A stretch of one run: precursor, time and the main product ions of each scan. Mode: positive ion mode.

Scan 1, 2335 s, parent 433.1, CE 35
271.0[100]

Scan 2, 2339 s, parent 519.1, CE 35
475.2[3]  433.2[3]  271.1[100]

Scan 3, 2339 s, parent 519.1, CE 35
475.1[3]  433.1[3]  272.0[37]  271.1[100]

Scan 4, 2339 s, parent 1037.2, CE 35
951.3[37]  949.3[29]  875.5[23]  813.6[36]  789.1[100]  788.2[71]  787.3[21]  744.1[37]  693.1[45]  668.1[48]  529.5[21]  470.4[11]  361.9[57]

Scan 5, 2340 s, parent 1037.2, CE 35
1020.1[21]  994.5[62]  993.5[41]  980.4[12]  950.8[48]  944.6[62]  908.3[48]  790.2[22]  789.2[100]  652.2[20]  584.4[21]  539.0[12]  523.3[28]  514.3[17]  468.3[23]  313.2[49]

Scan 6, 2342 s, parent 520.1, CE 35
476.1[3]  475.2[3]  433.1[2]  272.0[46]  271.1[100]

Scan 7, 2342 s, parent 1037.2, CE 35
1023.6[16]  1019.5[36]  1018.6[24]  993.3[43]  992.3[27]  975.2[18]  951.2[16]  947.7[54]  789.2[100]  788.4[41]  745.2[22]  741.4[11]  708.4[11]  540.2[14]  514.0[15]

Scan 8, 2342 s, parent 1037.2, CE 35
1020.3[40]  993.4[54]  992.7[97]  980.7[99]  951.1[13]  906.6[50]  846.5[8]  833.0[20]  789.8[95]  788.8[100]  788.1[20]  542.1[50]  297.3[9]

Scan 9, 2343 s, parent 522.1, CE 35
478.2[5]  477.2[5]  436.2[3]  435.1[4]  274.0[46]  273.1[84]  272.1[100]  271.1[67]

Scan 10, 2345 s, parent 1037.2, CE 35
993.3[37]  975.7[16]  968.3[37]  950.0[20]  949.1[23]  791.2[17]  789.2[22]  788.2[25]  787.5[3]  745.3[100]  561.3[4]  541.3[6]  540.2[5]  539.6[7]  536.7[18]

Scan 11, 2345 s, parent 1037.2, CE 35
1019.1[9]  1000.8[42]  994.4[85]  993.4[18]  973.5[100]  956.3[11]  952.5[9]  951.2[12]  893.4[5]  890.9[18]  823.4[11]  790.2[47]  789.3[22]  745.5[8]  709.0[27]  541.4[26]  539.3[14]  513.2[21]

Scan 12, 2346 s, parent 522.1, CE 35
478.1[6]  477.2[4]  436.0[3]  434.5[2]  274.1[51]  273.1[85]  272.1[100]  271.1[75]

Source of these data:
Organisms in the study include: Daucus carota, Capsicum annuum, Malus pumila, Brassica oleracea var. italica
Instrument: LTQ-FT (Thermo Fisher Scientific)
Sample: tissue: fruit; isolate: KDRI2022_SE62_KP015; organism: Fragaria x ananassa
Study: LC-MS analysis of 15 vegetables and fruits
